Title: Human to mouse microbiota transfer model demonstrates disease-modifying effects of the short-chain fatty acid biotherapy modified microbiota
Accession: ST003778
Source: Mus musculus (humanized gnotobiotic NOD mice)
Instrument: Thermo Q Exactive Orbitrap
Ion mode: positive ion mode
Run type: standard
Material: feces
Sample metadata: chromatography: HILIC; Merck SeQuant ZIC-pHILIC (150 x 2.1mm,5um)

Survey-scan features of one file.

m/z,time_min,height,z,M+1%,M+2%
316.9850,8.14,1.6e5,-,-,-
230.0654,8.14,1.0e5,-,-,-
212.0146,8.14,9.4e4,-,-,-
268.9792,8.14,9.2e4,-,-,-
250.1892,8.14,7.8e4,-,-,-
377.0698,8.16,3.9e5,-,-,-
461.0531,8.16,3.5e5,-,-,-
236.0731,8.16,3.3e5,-,-,-
273.0213,8.16,2.0e5,-,-,-
422.9498,8.16,1.8e5,-,-,-
378.9850,8.16,1.6e5,-,-,-
256.1658,8.16,1.5e5,-,-,-
264.1448,8.16,1.3e5,-,-,-
350.9608,8.16,1.2e5,-,-,-
394.1897,8.16,9.3e4,-,-,-
216.0671,8.16,8.8e4,-,-,-
355.0869,8.18,3.4e5,-,-,-
168.0538,8.18,2.9e5,-,-,-
229.0312,8.18,1.6e5,-,-,-
183.0655,8.18,1.4e5,-,-,-
462.9676,8.18,1.3e5,-,-,-
184.0837,8.18,1.3e5,-,-,-
287.0569,8.18,1.1e5,-,-,-
124.0508,8.18,1.0e5,-,-,-
630.9316,8.18,8.5e4,-,-,-
228.1613,8.18,8.4e4,-,-,-
454.3814,8.18,8.1e4,-,-,-
252.1589,8.18,7.9e4,-,-,-
314.1798,8.18,7.5e4,-,-,-
139.0757,8.18,7.5e4,-,-,-
208.0837,8.19,2.5e5,-,-,-
546.9509,8.19,1.6e5,-,-,-
176.0922,8.19,1.3e5,-,-,-
227.1526,8.19,1.2e5,-,-,-
613.4173,8.19,1.1e5,-,-,-
357.2833,8.19,1.0e5,-,-,-
566.1748,8.19,8.8e4,-,-,-
340.7192,8.19,8.7e4,-,-,-
246.1341,8.21,1.9e5,-,-,-
180.0886,8.21,1.2e5,-,-,-
